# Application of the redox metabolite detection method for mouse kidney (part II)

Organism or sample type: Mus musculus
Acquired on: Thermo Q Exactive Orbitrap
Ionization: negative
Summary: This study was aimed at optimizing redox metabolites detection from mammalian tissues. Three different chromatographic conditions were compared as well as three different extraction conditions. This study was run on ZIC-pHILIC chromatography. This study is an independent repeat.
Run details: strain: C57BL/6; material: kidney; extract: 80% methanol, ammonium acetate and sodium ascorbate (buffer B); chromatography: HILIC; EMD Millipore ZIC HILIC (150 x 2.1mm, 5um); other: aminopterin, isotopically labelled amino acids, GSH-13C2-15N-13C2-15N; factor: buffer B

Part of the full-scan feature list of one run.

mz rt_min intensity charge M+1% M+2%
945.360 1.80 1.7e5 - - -
425.258 1.80 1.5e5 1 9 -
367.216 1.80 1.2e5 - - -
337.311 1.80 1.1e5 - - -
461.288 1.80 1.0e5 - - -
298.156 1.80 9.9e4 - - -
389.216 1.80 9.9e4 - - -
223.028 1.80 9.8e4 - - -
338.209 1.80 9.3e4 - - -
375.164 1.80 8.2e4 - - -
331.255 1.80 7.9e4 - - -
434.295 1.80 7.0e4 - - -
343.251 1.82 1.1e5 - - -
355.265 1.82 1.0e5 - - -
390.269 1.82 8.7e4 - - -
353.201 1.82 6.5e5 - - -
722.516 1.82 4.8e5 1 46 -
536.505 1.82 4.8e5 1 50 -
788.525 1.82 4.7e5 - - -
850.566 1.82 4.0e5 - - -
307.195 1.82 3.6e5 1 23 -
323.190 1.82 3.1e5 1 19 -
836.549 1.82 2.7e5 - - -
895.594 1.82 2.7e5 1 72 -
838.565 1.82 2.5e5 - - -
509.288 1.82 2.2e5 - - -
864.545 1.82 2.0e5 - - -
485.279 1.82 1.7e5 - - -
297.280 1.82 1.6e5 - - -
386.237 1.82 1.5e5 - - -
96.399 1.82 1.4e5 - - -
399.269 1.82 1.4e5 - - -
695.469 1.82 1.4e5 - - -
796.520 1.82 1.3e5 - - -
367.359 1.82 1.3e5 - - -
227.071 1.82 1.1e5 - - -
529.305 1.82 7.7e4 - - -
381.338 1.82 7.2e4 - - -
331.264 1.84 4.9e5 1 26 -
434.237 1.84 1.2e5 - - -
342.247 1.85 6.9e5 - - -
555.274 1.85 5.6e5 - - -
337.206 1.85 4.4e5 - - -
239.060 1.85 4.4e5 - - -
397.227 1.85 3.7e5 - - -
255.246 1.85 3.3e5 - - -
310.283 1.85 3.1e5 - - -
893.579 1.85 2.7e5 - - -
507.273 1.85 2.6e5 - - -
847.596 1.85 2.6e5 - - -
790.542 1.85 2.4e5 - - -
822.578 1.85 2.3e5 - - -
323.259 1.85 2.2e5 - - -
333.153 1.85 2.1e5 1 17 -
300.262 1.85 2.1e5 - - -
357.280 1.85 1.8e5 - - -
388.253 1.85 1.7e5 - - -
94.734 1.85 1.6e5 - - -
96.286 1.85 1.5e5 - - -
339.327 1.85 1.5e5 - - -
411.242 1.85 1.5e5 - - -
94.732 1.85 1.5e5 - - -
383.354 1.85 1.4e5 - - -
93.620 1.85 1.4e5 - - -
93.619 1.85 1.1e5 - - -
90.954 1.85 9.3e4 - - -
435.957 1.85 9.0e4 - - -
321.174 1.85 8.9e4 - - -
343.228 1.87 3.5e5 - - -
313.078 1.87 2.1e5 - - -
299.259 1.87 5.9e5 - - -
894.591 1.87 5.1e5 - - -
840.545 1.87 4.1e5 - - -
267.233 1.87 3.5e5 1 24 -
311.296 1.87 2.9e5 - - -
325.275 1.87 2.4e5 - - -
736.495 1.87 1.8e5 - - -
285.222 1.87 1.8e5 - - -
354.204 1.87 1.4e5 - - -
237.116 1.87 1.3e5 - - -
671.468 1.87 8.1e4 - - -
298.247 1.87 7.8e4 - - -
846.592 1.90 6.1e5 - - -
878.597 1.90 5.3e5 1 52 30
824.548 1.90 5.1e5 1 42 -
892.575 1.90 4.7e5 - - -
792.545 1.90 3.2e5 - - -
248.080 1.90 2.4e5 - - -
828.579 1.90 2.3e5 - - -
96.287 1.90 2.3e5 - - -
249.186 1.90 2.2e5 - - -
341.212 1.90 2.0e5 - - -
315.291 1.90 2.0e5 - - -
317.212 1.90 1.9e5 - - -
275.202 1.90 1.7e5 - - -
132.929 1.90 1.5e5 - - -
96.397 1.90 1.4e5 - - -
273.186 1.90 1.4e5 - - -
379.216 1.90 1.3e5 - - -
267.196 1.90 1.1e5 - - -
296.231 1.90 9.7e4 - - -
325.217 1.90 9.5e4 - - -
315.233 1.90 8.6e4 - - -
309.222 1.90 8.4e4 - - -
90.952 1.90 8.2e4 - - -
314.216 1.90 7.5e4 - - -
235.170 1.92 2.2e5 - - -
552.273 1.92 1.2e5 - - -
697.484 1.92 1.0e5 - - -
297.244 1.92 5.0e5 - - -
251.202 1.92 4.9e5 1 24 -
795.563 1.92 4.5e5 - - -
359.223 1.92 4.3e5 - - -
271.228 1.92 3.9e5 - - -
189.104 1.92 3.7e5 - - -
344.154 1.92 2.9e5 - - -
319.228 1.92 2.6e5 - - -
483.272 1.92 2.2e5 - - -
293.212 1.92 2.1e5 - - -
269.212 1.92 1.8e5 - - -
344.232 1.92 1.5e5 - - -
279.217 1.92 1.4e5 - - -
279.249 1.92 1.3e5 - - -
281.265 1.92 1.2e5 - - -
851.569 1.92 1.1e5 - - -
295.264 1.92 1.1e5 - - -
474.689 1.92 9.9e4 - - -
345.244 1.92 8.4e4 - - -
614.458 1.94 2.0e5 - - -
346.170 1.94 1.6e5 - - -
762.553 1.95 6.2e5 - - -
524.299 1.95 5.8e5 - - -
295.228 1.95 3.4e5 - - -
335.223 1.95 2.8e5 1 17 -
213.186 1.95 2.3e5 - - -
264.160 1.95 1.9e5 - - -
251.129 1.95 1.8e5 - - -
485.682 1.95 1.7e5 - - -
294.207 1.95 1.7e5 - - -
298.979 1.95 1.3e5 - - -
239.202 1.95 1.3e5 - - -
674.407 1.95 1.3e5 - - -
390.240 1.95 1.1e5 - - -
361.239 1.95 1.0e5 - - -
531.272 1.95 9.9e4 - - -
319.192 1.95 9.0e4 - - -
84.842 1.95 9.0e4 - - -
386.227 1.95 8.8e4 - - -
520.268 1.95 8.7e4 - - -
277.181 1.95 8.7e4 - - -
643.319 1.95 8.5e4 - - -
349.202 1.95 8.1e4 - - -
236.096 1.95 7.8e4 - - -
279.197 1.95 7.3e4 - - -
311.223 1.96 2.7e5 - - -
265.157 1.96 2.6e5 - - -
544.268 1.97 3.7e5 - - -
300.994 1.97 2.7e5 - - -
168.989 1.97 2.4e5 - - -
221.155 1.97 1.9e5 - - -
375.218 1.97 1.8e5 - - -
336.164 1.97 1.7e5 - - -
796.565 1.97 1.2e5 - - -
220.110 1.97 1.1e5 - - -
303.197 1.97 9.0e4 - - -
122.968 1.97 8.8e4 - - -
621.307 1.99 4.7e5 - - -
644.294 1.99 3.5e5 1 34 -
568.269 1.99 2.0e5 - - -
310.112 1.99 1.5e5 - - -
256.191 1.99 1.2e5 - - -
391.213 1.99 1.1e5 - - -
606.378 1.99 9.8e4 - - -
244.138 1.99 5.5e5 1 15 -
197.155 1.99 5.2e5 - - -
385.224 1.99 4.6e5 - - -
288.127 1.99 3.3e5 - - -
241.181 1.99 3.0e5 - - -
254.176 1.99 2.7e5 - - -
816.544 1.99 2.6e5 - - -
343.261 1.99 2.1e5 - - -
243.196 1.99 1.8e5 - - -
205.160 1.99 1.8e5 - - -
612.391 1.99 1.7e5 - - -
237.150 1.99 1.7e5 - - -
620.359 1.99 1.5e5 - - -
242.122 1.99 1.3e5 - - -
377.070 1.99 1.3e5 - - -
88.004 1.99 1.2e5 - - -
223.134 1.99 1.1e5 - - -
280.138 1.99 1.1e5 - - -
296.187 1.99 1.1e5 - - -
294.135 1.99 7.7e4 - - -
371.292 1.99 7.4e4 - - -
230.122 2.01 1.3e5 - - -
240.160 2.02 6.0e5 1 18 -
481.313 2.02 4.7e5 - - -
96.977 2.02 3.2e5 - - -
464.315 2.02 3.1e5 - - -
196.984 2.02 2.6e5 - - -
193.123 2.02 2.4e5 - - -
266.140 2.02 2.0e5 - - -
195.139 2.02 1.9e5 - - -
496.268 2.02 1.9e5 - - -
312.127 2.02 1.9e5 1 30 -
313.239 2.02 1.7e5 - - -
525.302 2.02 1.7e5 - - -
481.236 2.02 1.6e5 - - -
75.009 2.02 1.5e5 - - -
812.545 2.02 1.5e5 - - -
640.349 2.02 1.5e5 - - -
545.271 2.02 1.2e5 - - -
298.148 2.02 1.2e5 - - -
221.076 2.02 1.2e5 - - -
211.134 2.02 1.1e5 - - -
280.059 2.02 1.1e5 - - -
528.273 2.02 1.1e5 - - -
267.160 2.02 9.9e4 - - -
302.991 2.02 9.7e4 - - -
345.149 2.02 9.6e4 - - -
331.142 2.02 9.2e4 - - -
498.262 2.02 8.7e4 - - -
238.128 2.02 7.8e4 - - -
580.363 2.02 7.6e4 - - -
227.165 2.02 7.5e4 - - -
698.490 2.02 7.4e4 - - -
117.056 2.02 7.2e4 - - -
616.473 2.04 3.5e5 - - -
597.305 2.04 1.9e5 1 34 -
622.311 2.04 1.6e5 - - -
297.136 2.04 1.5e5 - - -
348.149 2.04 1.4e5 - - -
608.358 2.04 1.4e5 1 39 -
626.370 2.04 8.2e4 - - -
329.191 2.04 6.3e5 - - -
228.160 2.04 3.8e5 - - -
238.145 2.04 3.6e5 - - -
270.171 2.04 3.5e5 1 14 -
183.139 2.04 3.1e5 - - -
371.208 2.04 2.8e5 1 22 -
272.187 2.04 2.4e5 - - -
213.150 2.04 2.3e5 - - -
211.170 2.04 1.7e5 - - -
572.294 2.04 1.6e5 - - -
522.356 2.04 1.6e5 - - -
209.118 2.04 1.4e5 - - -
233.001 2.04 1.3e5 - - -
886.558 2.04 1.3e5 - - -
594.342 2.04 1.2e5 - - -
578.347 2.04 1.1e5 - - -
260.096 2.04 1.1e5 - - -
269.139 2.04 1.0e5 - - -
261.007 2.04 8.5e4 - - -
350.164 2.04 8.2e4 - - -
94.734 2.04 8.1e4 - - -
277.145 2.04 7.6e4 - - -
303.010 2.04 7.6e4 - - -
595.290 2.06 2.9e5 1 33 -
185.155 2.07 6.2e5 - - -
476.279 2.07 5.4e5 1 29 -
629.331 2.07 5.4e5 1 25 -
213.103 2.07 4.9e5 2 32 -
606.342 2.07 3.1e5 - - -
462.299 2.07 3.0e5 1 29 -
427.213 2.07 2.9e5 1 38 -
353.154 2.07 2.1e5 - - -
236.078 2.07 1.8e5 - - -
508.327 2.07 1.8e5 - - -
634.375 2.07 1.8e5 1 42 -
216.106 2.07 1.7e5 - - -
330.135 2.07 1.6e5 - - -
314.143 2.07 1.2e5 - - -
569.273 2.07 1.2e5 - - -
244.101 2.07 9.9e4 - - -
461.682 2.07 8.4e4 - - -
273.025 2.07 8.2e4 - - -
518.325 2.07 8.1e4 - - -
465.318 2.07 7.4e4 - - -
615.460 2.07 7.0e4 - - -
252.160 2.09 1.5e5 - - -
256.101 2.09 5.8e5 - - -
571.290 2.09 5.5e5 - - -
239.165 2.09 5.1e5 1 19 -
765.573 2.09 3.6e5 - - -
479.298 2.09 3.1e5 - - -
486.344 2.09 3.0e5 1 47 -
187.134 2.09 2.8e5 - - -
167.108 2.09 2.2e5 - - -
318.039 2.09 1.7e5 - - -
181.087 2.09 1.6e5 - - -
224.129 2.09 1.5e5 - - -
163.113 2.09 1.3e5 - - -
620.395 2.09 1.3e5 - - -
180.019 2.09 1.2e5 - - -
610.375 2.09 1.2e5 - - -
482.289 2.09 1.0e5 - - -
603.314 2.09 1.0e5 - - -
386.212 2.09 9.7e4 - - -
333.207 2.09 9.3e4 - - -
566.347 2.09 9.3e4 - - -
650.369 2.09 9.3e4 - - -
297.171 2.09 8.0e4 - - -
550.315 2.09 7.9e4 - - -
273.128 2.09 7.7e4 - - -
463.283 2.11 2.7e5 - - -
315.138 2.11 1.4e5 - - -
433.236 2.12 6.8e5 1 25 -
460.328 2.12 5.4e5 - - -
258.117 2.12 4.9e5 1 16 -
270.117 2.12 4.5e5 - - -
316.042 2.12 4.0e5 - - -
438.271 2.12 3.6e5 - - -
484.328 2.12 2.2e5 - - -
568.363 2.12 1.9e5 1 26 -
526.283 2.12 1.9e5 - - -
249.149 2.12 1.8e5 - - -
411.242 2.12 1.7e5 - - -
556.372 2.12 1.6e5 - - -
495.329 2.12 1.5e5 - - -
464.278 2.12 1.5e5 - - -
571.346 2.12 1.5e5 - - -
330.194 2.12 1.3e5 - - -
607.345 2.12 1.2e5 - - -
419.257 2.12 1.0e5 - - -
454.284 2.12 1.0e5 - - -
482.314 2.12 9.9e4 - - -
564.368 2.12 9.7e4 - - -
294.135 2.12 9.3e4 - - -
471.312 2.12 9.2e4 - - -
613.394 2.12 8.4e4 - - -
640.310 2.12 7.8e4 - - -
290.116 2.12 7.7e4 - - -
352.159 2.12 7.1e4 - - -
398.328 2.13 1.2e5 - - -
436.284 2.14 4.8e5 1 19 -
130.931 2.14 3.0e5 - - -
253.144 2.14 2.1e5 - - -
309.054 2.14 2.0e5 - - -
250.145 2.14 1.5e5 - - -
207.139 2.14 1.5e5 - - -
313.056 2.14 1.4e5 - - -
149.097 2.14 1.3e5 - - -
315.175 2.14 1.3e5 - - -
225.124 2.14 1.2e5 - - -
639.399 2.14 1.1e5 - - -
327.138 2.14 1.1e5 - - -
197.987 2.14 1.0e5 - - -
461.267 2.14 9.3e4 - - -
302.161 2.14 9.0e4 - - -
387.203 2.14 8.9e4 - - -
295.155 2.14 8.3e4 - - -
806.596 2.14 8.2e4 - - -
468.250 2.14 7.9e4 - - -
166.041 2.14 7.3e4 - - -
494.325 2.16 4.0e5 - - -
155.108 2.16 6.3e5 - - -
453.282 2.16 5.9e5 - - -
605.329 2.16 4.8e5 - - -
570.343 2.16 4.3e5 - - -
554.312 2.16 3.9e5 1 30 -
333.008 2.16 3.6e5 1 18 -
395.257 2.16 2.7e5 - - -
343.192 2.16 2.3e5 - - -
212.129 2.16 2.2e5 - - -
431.218 2.16 2.2e5 - - -
210.114 2.16 2.0e5 - - -
461.332 2.16 1.9e5 - - -
540.330 2.16 1.9e5 1 50 -
153.092 2.16 1.8e5 - - -
578.310 2.16 1.8e5 1 35 -
598.373 2.16 1.8e5 - - -
457.235 2.16 1.7e5 - - -
459.251 2.16 1.7e5 - - -
369.313 2.16 1.6e5 - - -
488.359 2.16 1.6e5 - - -
438.299 2.16 1.4e5 - - -
127.113 2.16 1.4e5 - - -
290.143 2.16 1.4e5 - - -
363.018 2.16 1.1e5 - - -
460.283 2.16 1.1e5 - - -
191.108 2.16 1.1e5 - - -
229.144 2.16 1.1e5 - - -
570.378 2.16 1.1e5 - - -
331.142 2.16 1.0e5 - - -
238.128 2.16 8.9e4 - - -
125.900 2.16 8.4e4 - - -
407.221 2.16 8.1e4 - - -
401.266 2.16 7.7e4 - - -
269.212 2.16 7.6e4 - - -
279.124 2.16 7.3e4 - - -
424.343 2.16 7.2e4 - - -
793.548 2.16 7.2e4 - - -
271.120 2.16 7.1e4 - - -
447.193 2.16 7.1e4 - - -
458.313 2.18 1.5e5 1 13 -
450.263 2.18 7.6e4 - - -
412.117 2.19 4.4e5 1 33 25
436.256 2.19 2.8e5 - - -
285.025 2.19 1.3e5 - - -
274.112 2.19 1.1e5 - - -
